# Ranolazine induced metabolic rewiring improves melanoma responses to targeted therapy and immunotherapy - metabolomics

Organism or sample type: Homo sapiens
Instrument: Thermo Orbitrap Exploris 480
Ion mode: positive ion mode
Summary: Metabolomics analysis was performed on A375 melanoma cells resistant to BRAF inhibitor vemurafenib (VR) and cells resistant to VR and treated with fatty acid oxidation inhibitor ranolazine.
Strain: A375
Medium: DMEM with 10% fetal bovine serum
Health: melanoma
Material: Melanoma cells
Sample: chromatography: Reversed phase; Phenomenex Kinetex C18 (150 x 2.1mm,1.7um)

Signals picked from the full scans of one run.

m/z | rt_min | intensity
974.813 | 0.63 | 1.9e6
642.863 | 0.63 | 1.6e6
940.820 | 0.63 | 1.4e6
846.825 | 0.63 | 1.4e6
771.353 | 0.63 | 1.3e6
703.365 | 0.63 | 1.3e6
854.812 | 0.63 | 1.2e6
226.951 | 0.63 | 9.4e7
430.914 | 0.63 | 2.5e7
362.926 | 0.63 | 2.4e7
158.964 | 0.63 | 2.3e7
498.901 | 0.63 | 1.8e7
566.889 | 0.63 | 1.6e7
294.939 | 0.63 | 1.1e7
242.925 | 0.63 | 8.8e6
194.115 | 0.63 | 3.2e6
378.900 | 0.63 | 3.1e6
446.888 | 0.63 | 3.0e6
514.875 | 0.63 | 2.3e6
310.913 | 0.63 | 1.9e6
582.863 | 0.63 | 1.9e6
718.838 | 0.63 | 1.8e6
650.850 | 0.63 | 1.8e6
786.825 | 0.63 | 1.4e6
180.099 | 0.63 | 1.4e6
300.905 | 0.64 | 5.0e6
322.887 | 0.64 | 3.3e6
254.899 | 0.64 | 2.1e6
352.898 | 0.64 | 7.3e6
232.917 | 0.64 | 5.4e6
760.822 | 0.64 | 1.8e6
494.838 | 0.64 | 1.7e6
216.923 | 0.65 | 3.0e7
80.948 | 0.65 | 1.3e7
218.920 | 0.65 | 9.9e6
232.897 | 0.65 | 4.2e6
228.037 | 0.65 | 3.0e6
148.935 | 0.65 | 1.5e6
203.053 | 0.65 | 1.3e6
206.055 | 0.65 | 1.6e7
